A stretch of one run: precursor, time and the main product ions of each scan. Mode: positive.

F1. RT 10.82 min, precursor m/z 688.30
	pk 437.245 52
	pk 505.323 28
	pk 540.040 50
	pk 541.071 38
	pk 542.151 15
	pk 555.545 15
	pk 562.122 33
	pk 575.291 16
	pk 603.104 14
	pk 619.146 17
	pk 620.230 18
	pk 625.790 14
	pk 627.431 68
	pk 628.417 41
	pk 629.343 100
	pk 642.262 20
	pk 643.478 19
	pk 655.335 79
	pk 656.483 28
	pk 669.621 52
	pk 670.527 21
	pk 671.176 14

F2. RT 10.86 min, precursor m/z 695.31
	pk 305.219 18
	pk 413.431 100
	pk 616.211 20
	pk 617.357 10
	pk 668.232 7

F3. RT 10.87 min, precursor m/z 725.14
	pk 373.877 19
	pk 452.772 14
	pk 457.969 15
	pk 542.386 16
	pk 577.124 23
	pk 578.178 17
	pk 598.974 33
	pk 637.323 21
	pk 655.898 16
	pk 656.881 14
	pk 664.330 21
	pk 665.310 57
	pk 666.562 100
	pk 678.221 14
	pk 681.448 82
	pk 692.666 17
	pk 693.623 17
	pk 706.346 32
	pk 707.380 37
	pk 708.476 14
	pk 710.667 15
	pk 714.747 13

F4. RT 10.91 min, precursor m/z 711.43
	pk 429.422 59
	pk 564.052 46
	pk 565.080 56
	pk 580.050 45
	pk 584.242 48
	pk 585.171 80
	pk 586.202 45
	pk 599.406 47
	pk 626.961 58
	pk 642.184 64
	pk 643.110 85
	pk 644.096 45
	pk 651.189 100
	pk 652.144 79
	pk 653.303 79
	pk 663.970 67
	pk 664.774 59
	pk 665.900 51
	pk 678.425 74
	pk 679.454 55
	pk 692.239 77
	pk 693.297 54

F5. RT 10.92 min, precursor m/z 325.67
	pk 170.035 4
	pk 178.048 14
	pk 186.145 6
	pk 206.120 8
	pk 213.990 38
	pk 215.054 4
	pk 228.135 5
	pk 233.046 6
	pk 252.170 7
	pk 263.028 5
	pk 264.023 5
	pk 265.988 16
	pk 280.169 8
	pk 291.168 15
	pk 293.365 10
	pk 294.136 100
	pk 298.234 5
	pk 307.204 5
	pk 308.082 5
	pk 309.237 26

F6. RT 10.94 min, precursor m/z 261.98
	pk 135.109 11
	pk 136.047 100
	pk 150.023 79
	pk 163.909 28
	pk 165.034 41
	pk 171.134 13
	pk 171.837 5
	pk 177.223 7
	pk 182.910 74
	pk 190.829 6
	pk 192.905 6
	pk 200.973 8
	pk 203.111 67
	pk 215.892 92
	pk 216.976 8
	pk 244.295 22

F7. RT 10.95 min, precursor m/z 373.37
	pk 196.934 22
	pk 212.995 17
	pk 225.990 36
	pk 228.132 37
	pk 245.158 20
	pk 247.201 20
	pk 249.295 16
	pk 261.151 16
	pk 283.217 74
	pk 284.230 30
	pk 296.216 29
	pk 298.974 48
	pk 305.156 18
	pk 313.258 41
	pk 322.211 37
	pk 329.118 33
	pk 340.209 72
	pk 341.145 16
	pk 345.277 37
	pk 353.975 33
	pk 355.112 56
	pk 356.156 100

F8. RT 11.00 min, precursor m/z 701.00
	pk 430.250 8
	pk 451.173 65
	pk 452.344 9
	pk 554.181 8
	pk 574.338 6
	pk 575.247 5
	pk 613.398 6
	pk 614.515 6
	pk 627.264 36
	pk 640.507 18
	pk 641.434 44
	pk 642.411 17
	pk 643.689 7
	pk 654.204 5
	pk 655.212 22
	pk 656.137 7
	pk 669.258 100
	pk 670.240 18
	pk 671.423 8
	pk 682.480 6
	pk 683.359 15
	pk 684.230 5

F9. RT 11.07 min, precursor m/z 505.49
	pk 331.376 19
	pk 380.255 30
	pk 387.306 19
	pk 417.407 19
	pk 429.501 42
	pk 431.229 20
	pk 432.723 18
	pk 443.410 59
	pk 445.477 16
	pk 446.441 34
	pk 447.377 100
	pk 448.301 16
	pk 458.224 17
	pk 459.493 27
	pk 460.693 24
	pk 461.376 54
	pk 472.290 43
	pk 473.331 57
	pk 477.309 22
	pk 486.380 56
	pk 487.448 86
	pk 488.594 18

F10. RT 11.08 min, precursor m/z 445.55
	pk 163.985 27
	pk 305.278 100
	pk 315.165 13
	pk 371.249 10
	pk 374.284 11
	pk 385.952 25
	pk 387.104 7
	pk 400.184 12
	pk 411.134 5
	pk 416.211 12
	pk 417.277 34
	pk 418.273 58
	pk 419.002 9

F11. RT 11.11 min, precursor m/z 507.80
	pk 214.019 7
	pk 243.184 6
	pk 258.071 6
	pk 262.989 6
	pk 360.140 21
	pk 361.117 100
	pk 381.366 15
	pk 396.005 6
	pk 421.358 8
	pk 446.091 4
	pk 447.269 11
	pk 448.314 15
	pk 449.344 10
	pk 461.315 5
	pk 463.384 6
	pk 475.501 14
	pk 480.183 11
	pk 488.417 9
	pk 489.395 15
	pk 490.342 8

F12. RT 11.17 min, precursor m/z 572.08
	pk 305.165 4
	pk 389.131 100
	pk 390.175 7
	pk 430.206 11
	pk 543.226 10
	pk 544.319 6

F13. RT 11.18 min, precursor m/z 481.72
	pk 334.111 24
	pk 335.113 19
	pk 339.989 67
	pk 354.110 19
	pk 355.083 18
	pk 384.073 17
	pk 406.245 19
	pk 407.240 21
	pk 413.024 55
	pk 421.189 62
	pk 422.091 39
	pk 423.150 26
	pk 435.142 18
	pk 438.688 23
	pk 448.475 27
	pk 449.252 67
	pk 453.132 19
	pk 463.112 100
	pk 464.214 17
	pk 466.309 31
	pk 467.236 31
	pk 468.240 20

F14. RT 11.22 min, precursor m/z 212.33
	pk 69.955 24
	pk 76.967 7
	pk 100.938 8
	pk 112.069 5
	pk 112.925 12
	pk 120.141 8
	pk 141.986 8
	pk 144.932 10
	pk 152.148 6
	pk 152.939 7
	pk 153.992 14
	pk 167.157 8
	pk 168.122 6
	pk 172.082 11
	pk 175.935 9
	pk 179.980 9
	pk 181.190 23
	pk 183.224 10
	pk 195.927 100

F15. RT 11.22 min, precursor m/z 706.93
	pk 261.009 46
	pk 330.095 6
	pk 342.124 89
	pk 343.246 20
	pk 386.193 50
	pk 387.292 11
	pk 430.298 6
	pk 455.154 21
	pk 467.190 37
	pk 468.309 9
	pk 576.306 7
	pk 580.143 100
	pk 581.212 42
	pk 582.340 8
	pk 646.442 21
	pk 647.509 11
	pk 659.256 20
	pk 660.281 15
	pk 671.593 8
	pk 673.541 11
	pk 675.403 9
	pk 688.603 8

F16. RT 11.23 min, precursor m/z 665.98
	pk 370.221 20
	pk 371.204 17
	pk 413.167 26
	pk 414.188 31
	pk 415.305 13
	pk 519.345 12
	pk 539.262 13
	pk 551.343 9
	pk 552.296 29
	pk 553.382 12
	pk 560.251 15
	pk 592.298 21
	pk 605.331 18
	pk 607.420 24
	pk 608.359 100
	pk 609.447 21
	pk 618.231 12
	pk 633.403 16
	pk 636.291 76
	pk 637.300 26
	pk 638.274 10
	pk 647.398 22

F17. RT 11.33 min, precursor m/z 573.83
	pk 190.983 14
	pk 441.161 23
	pk 469.376 19
	pk 470.302 14
	pk 487.968 16
	pk 497.311 15
	pk 499.195 24
	pk 500.198 19
	pk 501.060 31
	pk 511.910 17
	pk 513.425 16
	pk 515.525 52
	pk 527.638 32
	pk 528.388 18
	pk 529.652 15
	pk 530.901 19
	pk 541.344 44
	pk 544.681 32
	pk 545.294 100
	pk 546.084 29
	pk 555.351 59
	pk 556.392 27

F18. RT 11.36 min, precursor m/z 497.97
	pk 350.072 24
	pk 356.334 53
	pk 367.311 18
	pk 372.225 21
	pk 409.267 16
	pk 429.164 16
	pk 436.111 29
	pk 437.126 21
	pk 439.159 41
	pk 451.154 31
	pk 452.232 19
	pk 454.086 17
	pk 461.389 16
	pk 465.164 68
	pk 467.510 21
	pk 468.304 21
	pk 470.303 100
	pk 479.182 90
	pk 480.243 37
	pk 482.269 34
	pk 483.301 51
	pk 484.418 20

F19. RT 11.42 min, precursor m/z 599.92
	pk 279.089 83
	pk 280.144 53
	pk 348.131 50
	pk 349.117 50
	pk 361.188 36
	pk 431.201 45
	pk 436.210 46
	pk 451.893 74
	pk 453.039 97
	pk 471.006 56
	pk 473.412 71
	pk 474.202 43
	pk 525.190 39
	pk 527.055 35
	pk 539.200 98
	pk 540.192 43
	pk 541.243 72
	pk 553.256 100
	pk 567.338 59
	pk 571.207 71
	pk 581.102 79
	pk 582.685 38

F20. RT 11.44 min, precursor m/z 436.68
	pk 203.042 20
	pk 277.051 16
	pk 283.114 15
	pk 289.097 31
	pk 294.030 13
	pk 295.008 47
	pk 301.232 18
	pk 303.003 12
	pk 307.058 10
	pk 322.030 12
	pk 347.286 18
	pk 361.036 19
	pk 363.221 10
	pk 377.229 46
	pk 378.047 38
	pk 389.123 22
	pk 390.399 10
	pk 391.261 16
	pk 403.050 10
	pk 407.129 45
	pk 408.304 18
	pk 417.502 100

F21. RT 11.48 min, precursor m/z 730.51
	pk 373.165 9
	pk 431.343 10
	pk 557.197 11
	pk 565.319 12
	pk 582.225 18
	pk 583.199 9
	pk 584.029 7
	pk 601.462 7
	pk 604.370 8
	pk 609.198 6
	pk 625.380 23
	pk 645.168 6
	pk 654.344 8
	pk 655.368 30
	pk 656.404 13
	pk 657.308 14
	pk 670.520 17
	pk 697.254 12
	pk 700.348 8
	pk 701.338 100
	pk 702.329 9
	pk 711.881 6

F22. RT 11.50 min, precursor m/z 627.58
	pk 345.229 32
	pk 356.024 30
	pk 376.246 37
	pk 479.239 46
	pk 480.099 100
	pk 481.133 37
	pk 499.050 34
	pk 500.024 34
	pk 501.257 80
	pk 502.243 32
	pk 514.213 32
	pk 567.231 37
	pk 569.214 42
	pk 580.357 39
	pk 581.273 32
	pk 582.274 33
	pk 583.292 34
	pk 594.203 29
	pk 595.208 50
	pk 599.396 49
	pk 608.395 46
	pk 609.278 37

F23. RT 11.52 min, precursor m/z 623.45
	pk 374.087 86
	pk 475.085 76
	pk 476.238 86
	pk 487.006 47
	pk 495.258 65
	pk 497.166 67
	pk 498.113 100
	pk 499.182 67
	pk 510.064 66
	pk 511.048 60
	pk 521.639 49
	pk 538.135 80
	pk 563.194 81
	pk 564.154 61
	pk 564.995 49
	pk 578.214 53
	pk 590.525 64
	pk 591.439 63
	pk 594.402 53
	pk 604.133 92
	pk 605.117 83
	pk 605.912 80

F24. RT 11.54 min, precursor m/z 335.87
	pk 147.975 14
	pk 187.136 12
	pk 189.007 14
	pk 200.125 14
	pk 209.905 8
	pk 214.135 8
	pk 240.262 4
	pk 254.017 4
	pk 260.289 6
	pk 261.088 15
	pk 265.169 4
	pk 277.190 25
	pk 279.348 9
	pk 289.245 15
	pk 293.180 5
	pk 305.280 100
	pk 306.231 5
	pk 307.218 14
	pk 308.289 19

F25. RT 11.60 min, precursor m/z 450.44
	pk 337.332 4
	pk 377.182 27
	pk 391.447 7
	pk 405.185 12
	pk 419.158 100

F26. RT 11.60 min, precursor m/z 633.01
	pk 263.010 23
	pk 469.167 23
	pk 485.111 57
	pk 503.101 13
	pk 520.130 32
	pk 558.122 13
	pk 563.950 28
	pk 571.476 20
	pk 572.454 16
	pk 573.360 100
	pk 574.032 28
	pk 575.014 28
	pk 587.793 26
	pk 589.165 28
	pk 596.286 13
	pk 599.467 17
	pk 600.332 17
	pk 601.165 17
	pk 604.223 18
	pk 605.179 22
	pk 613.714 21
	pk 614.419 24

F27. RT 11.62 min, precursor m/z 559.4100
	pk 261.162 4
	pk 308.238 5
	pk 320.302 15
	pk 321.328 4
	pk 386.255 6
	pk 387.300 51
	pk 388.295 10
	pk 433.296 18
	pk 438.057 4
	pk 440.301 7
	pk 484.168 27
	pk 485.255 7
	pk 486.316 13
	pk 499.171 5
	pk 512.223 16
	pk 513.161 7
	pk 529.428 4
	pk 530.295 100
	pk 531.268 23
	pk 540.197 5
	pk 541.282 7

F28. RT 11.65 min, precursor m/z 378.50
	pk 179.088 14
	pk 186.960 32
	pk 202.992 11
	pk 221.115 15
	pk 229.875 20
	pk 239.045 13
	pk 249.999 12
	pk 267.170 12
	pk 277.204 19
	pk 304.182 11
	pk 305.278 40
	pk 306.173 22
	pk 318.758 21
	pk 319.393 31
	pk 331.128 14
	pk 332.259 28
	pk 333.164 26
	pk 345.294 41
	pk 347.293 12
	pk 349.165 100
	pk 359.228 35
	pk 360.074 24

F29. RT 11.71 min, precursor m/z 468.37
	pk 186.004 15
	pk 393.103 60
	pk 394.182 11
	pk 395.166 7
	pk 421.022 5
	pk 435.123 100
	pk 436.116 30
	pk 437.033 12

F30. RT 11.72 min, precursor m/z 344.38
	pk 148.146 14
	pk 190.901 58
	pk 196.075 12
	pk 196.957 47
	pk 204.067 15
	pk 224.842 21
	pk 235.894 14
	pk 240.234 17
	pk 242.252 14
	pk 247.852 23
	pk 255.241 15
	pk 268.198 17
	pk 276.903 22
	pk 287.093 20
	pk 299.267 26
	pk 300.027 14
	pk 311.173 100
	pk 313.222 13
	pk 316.234 14
	pk 325.287 48
	pk 326.044 18
	pk 327.176 17

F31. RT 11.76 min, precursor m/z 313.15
	pk 119.895 22
	pk 147.912 12
	pk 165.041 74
	pk 202.055 24
	pk 202.891 11
	pk 222.090 47
	pk 226.897 17
	pk 230.113 14
	pk 237.181 13
	pk 238.167 28
	pk 241.059 14
	pk 242.064 10
	pk 244.264 19
	pk 261.953 11
	pk 266.166 12
	pk 267.189 53
	pk 271.145 10
	pk 281.165 100
	pk 284.010 21
	pk 294.237 25
	pk 295.039 20
	pk 300.082 14

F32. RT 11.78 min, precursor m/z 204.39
	pk 59.958 13
	pk 84.972 100
	pk 87.900 6
	pk 116.081 14
	pk 136.073 5
	pk 137.082 9
	pk 145.048 63
	pk 158.115 25
	pk 159.999 5
	pk 177.008 88
	pk 187.951 8

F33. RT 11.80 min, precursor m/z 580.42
	pk 217.109 11
	pk 261.081 100
	pk 330.078 32
	pk 342.252 53
	pk 451.217 18
	pk 455.128 15
	pk 534.310 41
	pk 547.293 6

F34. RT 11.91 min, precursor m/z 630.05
	pk 347.193 45
	pk 481.455 21
	pk 482.157 50
	pk 483.091 31
	pk 493.124 16
	pk 497.954 24
	pk 502.048 26
	pk 504.100 23
	pk 518.004 20
	pk 532.233 22
	pk 541.060 22
	pk 554.074 18
	pk 555.269 20
	pk 561.147 23
	pk 569.393 25
	pk 571.193 100
	pk 583.356 18
	pk 586.091 16
	pk 587.130 23
	pk 597.272 30
	pk 611.190 33
	pk 611.955 26

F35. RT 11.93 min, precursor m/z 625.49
	pk 261.197 37
	pk 374.111 87
	pk 375.194 11
	pk 386.171 49
	pk 430.309 9
	pk 453.113 10
	pk 477.291 8
	pk 495.359 6
	pk 498.475 5
	pk 499.128 100
	pk 500.233 21
	pk 513.125 5
	pk 540.232 6
	pk 565.126 6
	pk 566.121 6
	pk 567.219 6
	pk 578.093 10
	pk 592.284 15
	pk 593.422 8
	pk 597.328 7
	pk 606.145 7
	pk 607.309 12

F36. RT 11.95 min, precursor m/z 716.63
	pk 305.229 21
	pk 308.310 100
	pk 433.329 34
	pk 437.236 15
	pk 467.313 50
	pk 551.899 14
	pk 568.190 15
	pk 570.130 18
	pk 590.208 22
	pk 591.225 18
	pk 643.236 36
	pk 647.175 14
	pk 647.992 18
	pk 655.656 24
	pk 656.548 14
	pk 657.499 56
	pk 670.006 14
	pk 671.408 22
	pk 683.729 18
	pk 684.630 15
	pk 685.287 41
	pk 699.545 15

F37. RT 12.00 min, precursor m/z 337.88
	pk 167.140 9
	pk 174.839 9
	pk 181.048 16
	pk 185.899 9
	pk 186.849 22
	pk 190.997 100
	pk 226.162 17
	pk 247.026 57
	pk 268.969 10
	pk 270.029 9
	pk 271.008 14
	pk 279.109 37
	pk 291.059 31
	pk 293.113 9
	pk 301.120 8
	pk 305.130 24
	pk 307.191 22
	pk 310.211 10
	pk 319.118 57
	pk 320.142 22
	pk 320.915 11
	pk 335.008 18

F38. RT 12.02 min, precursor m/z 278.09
	pk 141.989 32
	pk 150.886 15
	pk 164.132 24
	pk 165.017 18
	pk 179.901 13
	pk 180.872 37
	pk 187.191 36
	pk 201.167 84
	pk 202.882 81
	pk 204.116 12
	pk 205.178 8
	pk 205.906 34
	pk 209.931 100
	pk 221.005 40
	pk 233.158 60
	pk 234.094 13
	pk 247.089 12
	pk 249.000 4
	pk 253.134 26
	pk 261.249 31

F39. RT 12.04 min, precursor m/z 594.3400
	pk 185.861 18
	pk 342.226 16
	pk 355.398 13
	pk 404.139 13
	pk 446.119 22
	pk 447.104 16
	pk 468.327 30
	pk 481.196 18
	pk 518.150 14
	pk 519.253 41
	pk 520.101 20
	pk 533.176 20
	pk 535.295 15
	pk 547.203 22
	pk 548.302 17
	pk 549.167 16
	pk 550.164 13
	pk 561.238 100
	pk 562.241 33
	pk 565.242 15
	pk 575.432 20
	pk 576.342 21

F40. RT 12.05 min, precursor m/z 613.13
	pk 255.246 5
	pk 284.231 8
	pk 305.234 17
	pk 330.160 38
	pk 331.289 4
	pk 430.303 14
	pk 484.833 8
	pk 512.026 5
	pk 521.338 5
	pk 529.030 7
	pk 541.181 8
	pk 553.218 11
	pk 555.207 100
	pk 569.250 8
	pk 570.410 5
	pk 580.924 6
	pk 581.614 5
	pk 585.767 8
	pk 594.292 7
	pk 595.246 14
	pk 596.098 8
	pk 596.741 5

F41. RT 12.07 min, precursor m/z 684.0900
	pk 401.283 16
	pk 433.211 10
	pk 445.305 14
	pk 512.369 29
	pk 538.238 13
	pk 558.158 31
	pk 578.202 11
	pk 609.151 13
	pk 610.375 12
	pk 611.306 20
	pk 623.446 22
	pk 625.320 17
	pk 637.214 25
	pk 638.345 14
	pk 639.354 11
	pk 654.376 70
	pk 655.314 100
	pk 656.364 31
	pk 657.363 12
	pk 664.966 20
	pk 665.984 16
	pk 667.107 12

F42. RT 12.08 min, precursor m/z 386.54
	pk 205.112 100
	pk 273.021 5
	pk 275.283 5
	pk 287.266 14
	pk 293.964 6
	pk 321.985 25
	pk 323.052 8
	pk 324.353 25
	pk 326.379 4
	pk 350.089 84
	pk 351.019 5
	pk 355.222 6
	pk 358.130 41
	pk 367.377 8
	pk 368.285 17
	pk 369.398 14
	pk 370.289 6

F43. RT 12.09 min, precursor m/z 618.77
	pk 368.179 13
	pk 492.945 16
	pk 544.218 5
	pk 557.333 15
	pk 558.294 100
	pk 559.279 36
	pk 560.425 4
	pk 590.291 10
	pk 599.279 5
	pk 600.235 6

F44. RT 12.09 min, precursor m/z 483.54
	pk 277.107 24
	pk 340.149 49
	pk 341.196 30
	pk 355.151 37
	pk 356.140 44
	pk 357.325 15
	pk 371.117 24
	pk 372.171 23
	pk 378.015 26
	pk 415.012 18
	pk 421.935 15
	pk 423.168 24
	pk 424.175 21
	pk 425.386 15
	pk 437.111 32
	pk 439.240 24
	pk 450.339 16
	pk 451.242 36
	pk 455.248 16
	pk 464.914 100
	pk 465.995 48
	pk 468.171 18

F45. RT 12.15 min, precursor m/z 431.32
	pk 305.155 7
	pk 326.203 14
	pk 340.209 6
	pk 358.166 4
	pk 402.164 100
	pk 403.130 25

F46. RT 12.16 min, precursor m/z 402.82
	pk 147.888 5
	pk 201.215 19
	pk 245.081 6
	pk 255.016 6
	pk 276.986 15
	pk 312.322 9
	pk 326.125 81
	pk 327.039 21
	pk 327.985 6
	pk 333.178 8
	pk 334.153 6
	pk 340.306 7
	pk 342.209 9
	pk 345.271 9
	pk 356.136 6
	pk 357.295 10
	pk 358.161 100
	pk 359.272 32
	pk 374.060 42
	pk 375.229 12
	pk 383.791 20
	pk 384.940 35

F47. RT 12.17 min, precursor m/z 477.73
	pk 305.242 7
	pk 352.152 100
	pk 373.186 14
	pk 403.118 24
	pk 405.204 7
	pk 449.189 19
	pk 450.243 4

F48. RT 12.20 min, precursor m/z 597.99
	pk 276.973 100
	pk 278.060 65
	pk 279.092 22
	pk 346.092 31
	pk 347.095 57
	pk 358.108 21
	pk 359.125 23
	pk 408.038 22
	pk 409.345 22
	pk 435.177 72
	pk 436.199 15
	pk 453.270 18
	pk 472.181 54
	pk 473.123 18
	pk 509.307 18
	pk 534.066 24
	pk 538.117 13
	pk 539.122 16
	pk 551.313 47
	pk 552.351 13
	pk 569.144 20
	pk 579.910 55

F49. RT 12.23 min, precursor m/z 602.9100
	pk 305.135 13
	pk 308.230 11
	pk 352.164 31
	pk 373.195 10
	pk 384.218 17
	pk 387.267 5
	pk 402.232 6
	pk 430.241 22
	pk 431.283 7
	pk 438.212 10
	pk 477.138 64
	pk 482.188 20
	pk 484.294 18
	pk 498.268 53
	pk 499.285 13
	pk 512.280 10
	pk 528.212 94
	pk 529.231 24
	pk 530.334 25
	pk 531.270 6
	pk 574.221 100
	pk 575.231 28

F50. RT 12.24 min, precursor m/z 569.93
	pk 206.071 16
	pk 302.127 11
	pk 328.055 14
	pk 378.199 11
	pk 400.347 8
	pk 403.256 9
	pk 447.903 11
	pk 449.376 9
	pk 455.129 8
	pk 467.049 14
	pk 478.204 10
	pk 483.161 20
	pk 497.091 13
	pk 506.606 12
	pk 509.239 16
	pk 511.368 11
	pk 523.338 17
	pk 524.915 18
	pk 525.540 14
	pk 539.521 8
	pk 542.501 20
	pk 543.320 100

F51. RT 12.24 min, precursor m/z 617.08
	pk 334.106 10
	pk 469.131 4
	pk 543.242 6
	pk 555.130 7
	pk 557.210 100
	pk 558.276 42
	pk 559.407 12
	pk 574.115 4
	pk 598.312 16
	pk 599.271 9

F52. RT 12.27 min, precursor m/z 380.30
	pk 202.913 50
	pk 207.059 25
	pk 214.154 58
	pk 216.145 29
	pk 232.154 78
	pk 232.974 47
	pk 238.135 30
	pk 251.310 26
	pk 267.070 38
	pk 269.807 26
	pk 311.973 36
	pk 317.909 57
	pk 319.073 59
	pk 321.295 51
	pk 322.078 27
	pk 333.017 40
	pk 334.128 29
	pk 336.210 44
	pk 337.381 37
	pk 347.169 79
	pk 361.143 100
	pk 363.112 31

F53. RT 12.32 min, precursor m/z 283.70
	pk 97.930 25
	pk 125.850 9
	pk 134.912 8
	pk 155.104 6
	pk 159.073 14
	pk 172.117 9
	pk 185.897 8
	pk 187.184 7
	pk 200.164 7
	pk 203.099 6
	pk 208.942 21
	pk 223.261 20
	pk 237.030 100
	pk 238.053 11
	pk 238.933 23
	pk 240.234 14
	pk 251.054 42
	pk 253.008 49
	pk 255.019 36
	pk 258.048 9
	pk 266.104 19
	pk 267.094 12

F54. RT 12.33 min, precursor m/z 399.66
	pk 187.198 7
	pk 208.004 94
	pk 231.129 7
	pk 248.283 6
	pk 254.998 6
	pk 263.203 9
	pk 275.015 7
	pk 311.218 8
	pk 325.341 9
	pk 327.177 10
	pk 339.913 13
	pk 344.126 10
	pk 352.073 7
	pk 354.139 18
	pk 355.220 17
	pk 363.810 7
	pk 367.295 19
	pk 371.159 12
	pk 372.246 100
	pk 380.314 18
	pk 381.289 37
	pk 382.031 27

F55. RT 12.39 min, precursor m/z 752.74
	pk 389.244 22
	pk 431.381 24
	pk 470.410 29
	pk 569.649 33
	pk 605.125 33
	pk 606.019 38
	pk 621.296 29
	pk 623.718 29
	pk 627.672 38
	pk 628.672 38
	pk 631.908 24
	pk 693.414 100
	pk 694.410 87
	pk 709.456 39
	pk 710.384 23
	pk 720.600 23
	pk 721.513 31
	pk 723.312 30
	pk 724.473 26
	pk 733.858 35
	pk 735.003 30
	pk 744.290 21

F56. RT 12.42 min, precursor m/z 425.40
	pk 334.049 7
	pk 347.985 4
	pk 362.021 27
	pk 376.086 14
	pk 378.148 16
	pk 379.317 5
	pk 380.191 15
	pk 408.056 100
	pk 409.187 9

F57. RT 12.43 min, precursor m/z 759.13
	pk 479.943 9
	pk 508.201 14
	pk 515.472 6
	pk 529.606 12
	pk 568.904 15
	pk 611.210 7
	pk 623.667 9
	pk 643.745 8
	pk 684.715 6
	pk 695.836 6
	pk 697.491 9
	pk 698.567 100
	pk 699.572 21
	pk 700.785 11
	pk 715.156 11
	pk 726.976 11
	pk 727.854 9
	pk 730.089 7
	pk 731.238 9
	pk 739.769 34
	pk 740.666 19
	pk 741.599 9

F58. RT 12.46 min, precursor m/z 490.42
	pk 305.115 23
	pk 306.122 29
	pk 307.255 39
	pk 343.092 37
	pk 355.144 23
	pk 363.114 19
	pk 371.213 22
	pk 415.206 21
	pk 422.228 24
	pk 429.440 33
	pk 430.188 74
	pk 431.290 100
	pk 432.384 47
	pk 443.273 25
	pk 445.175 35
	pk 446.235 31
	pk 457.333 28
	pk 458.239 24
	pk 459.338 22
	pk 471.404 76
	pk 472.320 47
	pk 473.346 58

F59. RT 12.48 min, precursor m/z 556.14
	pk 305.161 6
	pk 430.179 5
	pk 451.253 13
	pk 527.252 100
	pk 528.265 25

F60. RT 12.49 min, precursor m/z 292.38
	pk 146.899 31
	pk 157.118 26
	pk 160.152 30
	pk 164.838 100
	pk 169.906 24
	pk 180.940 28
	pk 186.931 47
	pk 201.065 63
	pk 219.139 25
	pk 224.039 26
	pk 225.112 51
	pk 235.075 23
	pk 245.818 25
	pk 260.309 42
	pk 262.986 54
	pk 263.984 71
	pk 265.138 25
	pk 266.933 39
	pk 273.891 41
	pk 275.231 43
	pk 277.999 31
	pk 284.937 27

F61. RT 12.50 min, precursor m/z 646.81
	pk 499.108 27
	pk 500.084 30
	pk 510.078 21
	pk 520.280 34
	pk 521.128 100
	pk 522.174 25
	pk 527.201 21
	pk 534.079 24
	pk 535.068 26
	pk 541.086 21
	pk 562.087 23
	pk 578.210 32
	pk 586.257 51
	pk 587.293 74
	pk 588.844 24
	pk 601.094 31
	pk 602.153 34
	pk 614.194 21
	pk 615.479 36
	pk 627.481 37
	pk 628.334 43
	pk 629.248 37

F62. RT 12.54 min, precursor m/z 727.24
	pk 305.188 5
	pk 308.186 6
	pk 373.262 10
	pk 430.217 10
	pk 433.290 8
	pk 477.368 8
	pk 509.287 7
	pk 555.212 10
	pk 563.234 6
	pk 602.336 7
	pk 607.245 8
	pk 609.280 8
	pk 623.319 29
	pk 637.319 5
	pk 653.267 41
	pk 655.296 14
	pk 666.470 21
	pk 667.475 8
	pk 699.280 100
	pk 700.217 8

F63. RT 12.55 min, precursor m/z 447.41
	pk 164.079 38
	pk 191.943 5
	pk 206.839 6
	pk 299.147 7
	pk 305.214 100
	pk 306.083 32
	pk 348.298 4
	pk 360.999 8
	pk 362.943 4
	pk 385.340 6
	pk 397.333 24
	pk 398.297 9
	pk 401.144 5
	pk 402.332 23
	pk 411.276 8
	pk 414.402 7
	pk 415.982 6
	pk 419.222 27
	pk 429.969 20

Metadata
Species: Mus musculus
Instrument: LTQ FT
This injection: material: trunk tissue section
Study: mouse embryo tissue section nanoDESI data dependent collection
